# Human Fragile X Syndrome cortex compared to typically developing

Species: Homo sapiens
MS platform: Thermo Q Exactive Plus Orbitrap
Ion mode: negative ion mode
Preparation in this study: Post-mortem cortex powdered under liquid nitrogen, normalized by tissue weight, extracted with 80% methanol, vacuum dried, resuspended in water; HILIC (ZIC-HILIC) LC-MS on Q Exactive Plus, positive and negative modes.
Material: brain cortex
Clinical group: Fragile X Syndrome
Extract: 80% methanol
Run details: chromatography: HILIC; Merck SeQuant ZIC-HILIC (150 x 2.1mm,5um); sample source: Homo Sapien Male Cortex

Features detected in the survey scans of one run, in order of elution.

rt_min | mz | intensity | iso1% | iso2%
7.05 | 258.110 | 4.3e4 | - | -
7.07 | 369.099 | 2.2e5 | 17 | -
7.07 | 180.033 | 1.0e5 | - | -
7.07 | 131.045 | 1.0e5 | - | -
7.07 | 84.044 | 8.4e4 | - | -
7.07 | 177.057 | 7.9e4 | - | -
7.07 | 308.104 | 5.9e4 | - | -
7.07 | 354.117 | 5.6e4 | - | -
7.07 | 249.079 | 5.2e4 | - | -
7.07 | 486.125 | 4.1e4 | 19 | -
7.07 | 223.047 | 3.8e4 | - | -
7.07 | 146.081 | 3.5e4 | - | -
7.07 | 396.162 | 3.5e4 | - | -
7.07 | 443.135 | 3.2e4 | - | -
7.07 | 199.108 | 3.1e4 | - | -
7.07 | 201.113 | 3.0e4 | - | -
7.08 | 414.071 | 4.6e4 | - | -
7.10 | 152.064 | 2.3e5 | 19 | -
7.10 | 193.017 | 9.7e4 | - | -
7.10 | 177.040 | 8.7e4 | - | -
7.10 | 190.071 | 7.6e4 | - | -
7.10 | 242.114 | 6.9e4 | - | -
7.10 | 282.121 | 5.8e4 | - | -
7.10 | 443.122 | 5.7e4 | 16 | -
7.10 | 543.169 | 4.8e4 | 25 | -
7.10 | 350.078 | 4.8e4 | - | -
7.10 | 159.102 | 4.3e4 | - | -
7.10 | 153.091 | 4.1e4 | - | -
7.10 | 89.032 | 3.6e4 | - | -
7.10 | 212.023 | 3.5e4 | - | -
7.10 | 137.986 | 3.3e4 | - | -
7.10 | 247.113 | 3.3e4 | - | -
7.10 | 367.099 | 3.0e4 | - | -
7.10 | 308.013 | 2.9e4 | - | -
7.12 | 161.056 | 7.1e4 | - | -
7.12 | 189.040 | 3.4e4 | - | -
7.12 | 292.085 | 9.1e4 | - | -
7.12 | 369.121 | 7.7e4 | 18 | -
7.14 | 241.094 | 1.8e5 | 12 | -
7.14 | 173.042 | 9.9e4 | - | -
7.14 | 283.078 | 5.2e4 | - | -
7.14 | 334.054 | 4.0e4 | - | -
7.14 | 291.090 | 3.2e4 | - | -
7.14 | 252.984 | 3.0e4 | - | -
7.17 | 256.059 | 1.0e5 | - | -
7.17 | 204.033 | 9.5e4 | - | -
7.17 | 247.093 | 4.2e4 | - | -
7.17 | 917.480 | 4.2e4 | - | -
7.17 | 93.996 | 3.6e4 | - | -
7.19 | 144.029 | 3.1e5 | - | -
7.19 | 75.007 | 2.8e5 | - | -
7.19 | 171.077 | 2.4e5 | - | -
7.19 | 222.098 | 5.8e4 | - | -
7.19 | 167.012 | 5.5e4 | - | -
7.19 | 100.984 | 4.3e4 | - | -
7.19 | 206.163 | 3.7e4 | - | -
7.19 | 286.070 | 3.6e4 | - | -
7.20 | 304.034 | 3.2e4 | - | -
7.22 | 117.018 | 1.7e5 | - | -
7.22 | 135.023 | 8.9e4 | - | -
7.22 | 91.029 | 5.3e4 | - | -
7.22 | 258.056 | 4.3e4 | - | -
7.22 | 175.115 | 3.9e4 | - | -
7.22 | 269.070 | 3.5e4 | - | -
7.22 | 129.038 | 3.4e4 | - | -
7.22 | 123.055 | 3.4e4 | - | -
7.24 | 109.039 | 1.3e5 | - | -
7.24 | 134.046 | 1.0e5 | - | -
7.24 | 114.018 | 9.8e4 | - | -
7.24 | 83.024 | 7.3e4 | - | -
7.24 | 405.096 | 6.0e4 | - | -
7.24 | 82.040 | 4.0e4 | - | -
7.24 | 110.035 | 3.6e4 | - | -
7.24 | 173.092 | 3.5e4 | - | -
7.24 | 283.078 | 3.1e4 | - | -
7.26 | 129.018 | 3.2e5 | - | -
7.26 | 356.120 | 1.7e5 | - | -
7.26 | 367.126 | 7.7e4 | - | -
7.26 | 272.173 | 4.6e4 | 9 | -
7.26 | 151.039 | 3.5e4 | - | -
7.26 | 188.939 | 3.2e4 | - | -
7.29 | 107.035 | 1.8e5 | - | -
7.29 | 132.056 | 1.6e5 | - | -
7.29 | 120.056 | 8.4e4 | - | -
7.29 | 130.040 | 8.0e4 | - | -
7.29 | 118.040 | 6.1e4 | - | -
7.29 | 333.995 | 4.7e4 | - | -
7.29 | 308.995 | 4.2e4 | - | -
7.29 | 917.481 | 3.4e4 | - | -
7.31 | 327.057 | 2.3e5 | - | -
7.31 | 293.049 | 1.3e5 | 11 | -
7.31 | 145.051 | 9.0e4 | - | -
7.31 | 164.038 | 4.4e4 | - | -
7.31 | 277.032 | 4.2e4 | - | -
7.31 | 386.972 | 4.1e4 | - | -
7.34 | 315.985 | 4.8e4 | - | -
7.34 | 205.028 | 3.7e4 | - | -
7.34 | 173.117 | 3.4e4 | - | -
7.34 | 166.065 | 3.1e4 | - | -
7.36 | 316.981 | 2.2e5 | 12 | -
